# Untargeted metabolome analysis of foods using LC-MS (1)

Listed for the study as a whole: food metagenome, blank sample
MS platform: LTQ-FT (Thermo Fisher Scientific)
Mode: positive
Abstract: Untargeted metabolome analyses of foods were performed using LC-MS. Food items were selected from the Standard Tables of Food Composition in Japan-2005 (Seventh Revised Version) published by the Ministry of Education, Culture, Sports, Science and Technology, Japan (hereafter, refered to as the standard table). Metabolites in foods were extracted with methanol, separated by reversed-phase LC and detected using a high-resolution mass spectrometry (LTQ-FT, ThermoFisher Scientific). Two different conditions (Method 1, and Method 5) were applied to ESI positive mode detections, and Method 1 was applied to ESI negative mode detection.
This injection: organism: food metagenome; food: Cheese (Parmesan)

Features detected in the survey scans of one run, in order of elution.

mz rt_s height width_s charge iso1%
280.993 573 3.3e5 18 - -
280.993 606 5.3e5 39 1 14
750.202 642 2.7e5 45 - -
561.193 644 2.6e5 93 - -
726.388 646 3.5e5 12 2 78
580.282 646 2.8e5 16 2 79
634.361 648 7.5e5 13 2 74
561.309 648 4.6e5 15 2 60
718.399 648 4.3e5 13 2 70
775.474 648 3.8e5 15 1 53
645.345 648 3.5e5 16 2 50
562.950 648 3.2e5 89 - -
553.320 648 3.1e5 13 2 56
964.821 648 2.6e5 89 - -
469.282 649 6.7e5 15 2 49
550.324 649 6.3e5 13 2 49
642.351 649 4.3e5 15 2 65
962.239 649 2.7e5 77 - -
607.399 651 7.5e5 16 1 29
461.293 651 5.1e5 15 1 16
843.093 651 2.9e5 88 - -
477.271 652 1.4e6 16 1 17
629.381 652 3.7e5 12 1 37
623.376 654 1.2e6 14 1 28
645.360 654 6.0e5 12 1 24
458.297 654 3.8e5 14 2 34
293.218 655 9.7e5 16 1 15
667.341 655 5.0e5 11 1 25
651.363 655 4.1e5 12 1 28
480.279 655 2.6e5 12 2 52
689.323 657 5.2e5 11 1 18
673.345 657 3.4e5 12 1 33
502.262 657 3.3e5 8 2 35
505.270 660 5.9e5 11 1 13
695.340 660 5.6e5 9 1 22
516.261 660 4.3e5 9 2 43
589.314 660 3.0e5 8 - -
611.296 662 4.6e5 8 2 56
729.334 662 3.7e5 8 2 56
600.305 662 3.5e5 8 2 46
645.290 662 3.0e5 8 2 57
931.416 662 2.9e5 9 - -
813.378 662 2.8e5 6 2 77
779.384 662 2.8e5 9 2 62
337.182 662 2.7e5 16 1 18
595.240 663 6.4e5 9 1 16
763.328 663 6.0e5 8 1 27
536.216 663 4.0e5 10 1 14
831.316 663 3.5e5 9 - -
427.152 665 4.5e5 16 - -
359.164 665 4.3e5 13 - -
663.228 665 3.5e5 9 1 24
495.140 666 3.1e5 8 - -
596.041 707 2.8e5 14 1 17
552.077 708 5.5e5 14 1 16
574.059 708 4.2e5 12 1 15
361.059 708 2.8e5 15 1 14
530.095 708 2.7e5 12 1 13
231.134 740 8.2e5 12 1 10
228.098 743 3.5e5 13 1 10
446.224 743 2.8e5 11 1 21
477.170 743 2.7e5 10 1 19
231.134 745 5.9e5 14 1 5
247.140 779 9.5e5 7 1 9
247.140 783 7.2e5 6 1 12
254.160 800 4.7e5 7 1 25
722.258 800 3.3e5 9 1 21
700.276 800 3.0e5 6 1 27
417.245 801 8.0e5 7 1 15
646.248 801 6.7e5 7 1 30
386.155 801 4.5e5 6 1 23
537.277 801 4.4e5 6 - -
423.235 801 3.9e5 6 - -
354.133 801 3.6e5 6 - -
881.350 801 2.8e5 7 - -
497.197 803 1.3e6 9 1 17
519.179 803 1.0e6 10 1 18
400.171 803 6.7e5 6 - -
368.148 803 4.6e5 6 1 20
1015.370 803 4.6e5 6 1 57
628.291 806 3.7e5 9 1 27
561.189 835 4.5e5 29 - -
351.176 849 5.0e5 23 1 17
537.277 1129 2.8e5 6 1 24
263.196 1131 5.7e5 12 1 12
363.154 1131 4.2e5 6 - -
261.144 1131 3.3e5 6 - -
678.270 1132 7.3e5 9 1 35
519.179 1135 1.0e6 11 1 21
497.197 1135 5.9e5 13 1 22
628.291 1137 5.2e5 16 1 27
562.949 1148 2.9e5 12 - -
843.093 1148 2.9e5 38 - -
690.523 1148 2.9e5 9 - -
614.737 1148 2.8e5 12 - -
613.801 1148 2.7e5 7 - -
351.176 1192 7.4e5 16 1 14
254.161 1291 4.8e5 32 1 11
417.245 1364 4.7e5 20 1 18
539.207 1457 7.6e5 18 1 21
561.189 1457 2.8e5 20 1 21
166.086 1466 3.0e5 56 1 13
166.085 1475 3.2e5 15 - -
618.276 1543 3.7e5 32 1 31
714.233 1549 6.5e5 6 1 37
166.085 1552 8.3e5 33 1 8
392.181 1552 7.8e5 36 1 22
166.086 1556 6.2e5 50 1 13
331.165 1560 3.8e5 41 - -
714.233 1566 4.6e5 13 1 37
166.086 1578 4.5e5 9 - -
166.086 1594 4.3e5 21 - -
166.086 1594 3.2e5 10 - -
453.197 1675 3.6e5 21 1 20
701.274 1675 3.5e5 23 1 29
352.208 1759 3.4e5 11 2 28
703.408 1759 2.7e5 12 1 28
321.192 1870 1.5e6 11 2 30
641.375 1870 6.7e5 13 1 34
489.255 1906 6.7e5 13 1 22
352.186 1914 4.1e5 14 1 14
713.418 1937 3.2e5 11 1 31
289.187 1943 3.3e5 17 1 12
589.365 1945 7.2e5 10 1 23
336.197 1954 6.9e5 11 2 36
571.307 1971 7.9e5 11 1 22
433.207 1981 4.6e5 17 1 24
261.144 1988 4.8e5 10 1 13
409.186 1991 1.3e6 20 1 20
205.097 1991 1.3e6 23 1 14
205.096 1993 8.2e5 21 1 21
756.402 2000 3.8e5 10 1 37
378.705 2002 3.2e5 11 2 38
205.097 2004 7.3e5 6 1 18
584.376 2038 2.9e5 11 1 26
619.380 2058 2.8e5 11 1 33
360.212 2066 1.1e6 15 1 14
378.705 2077 1.2e6 11 2 34
263.139 2083 3.9e5 19 1 14
323.171 2103 3.7e5 16 1 15
295.129 2116 3.2e5 16 1 13
623.955 2131 1.0e6 10 1 4
263.139 2131 3.9e5 14 - -
513.282 2131 2.9e5 12 1 24
624.155 2133 1.2e6 10 1 1
623.754 2133 6.4e5 10 1 19
624.356 2133 5.7e5 10 - -
779.691 2133 4.4e5 10 2 58
520.131 2133 4.3e5 10 3 58
779.943 2133 3.8e5 10 1 6
624.557 2133 2.7e5 10 - -
519.964 2133 2.6e5 10 2 95
520.298 2134 4.6e5 10 - -
537.139 2138 1.0e6 13 - -
536.805 2138 5.4e5 11 1 10
644.565 2139 1.4e6 11 - -
643.964 2139 9.7e5 11 1 23
536.972 2139 9.3e5 15 3 82
804.954 2139 8.0e5 11 2 66
805.205 2139 7.0e5 13 1 7
644.766 2139 5.9e5 11 - -
804.705 2141 3.5e5 13 1 61
360.213 2143 5.8e5 14 1 14
295.165 2143 3.7e5 16 1 16
960.542 2143 3.2e5 16 1 47
349.205 2152 4.2e5 15 - -
697.403 2153 4.3e5 14 - -
376.201 2155 3.6e5 11 3 45
254.102 2155 2.6e5 6 1 11
563.797 2156 1.2e6 11 2 49
263.139 2156 6.8e5 53 1 12
460.618 2171 3.8e5 10 3 67
510.328 2177 1.1e6 46 1 24
265.154 2186 6.1e5 18 - -
647.879 2186 2.8e5 12 2 41
568.123 2192 2.7e5 10 1 13
568.324 2192 2.6e5 10 - -
254.102 2199 5.7e5 19 1 11
630.018 2199 4.4e5 11 3 94
811.399 2205 1.3e6 27 2 78
628.330 2208 3.6e5 16 1 25
633.324 2210 8.1e5 13 1 29
222.079 2210 2.6e5 6 1 8
544.758 2213 2.7e5 11 2 53
573.351 2226 3.2e5 8 3 88
916.665 2237 3.0e5 30 - -
434.221 2238 1.4e6 13 2 41
469.256 2238 6.3e5 12 1 23
528.772 2238 4.3e5 13 2 58
867.437 2238 2.7e5 15 1 45
916.379 2240 4.4e5 27 - -
587.841 2241 6.8e5 10 2 36
712.962 2241 6.5e5 30 - -
801.956 2241 6.1e5 28 - -
587.590 2241 5.9e5 10 2 81
916.522 2241 3.7e5 28 - -
802.333 2243 3.3e5 27 - -
916.236 2243 3.1e5 28 - -
374.224 2243 3.1e5 12 2 35
747.441 2243 3.0e5 12 1 37
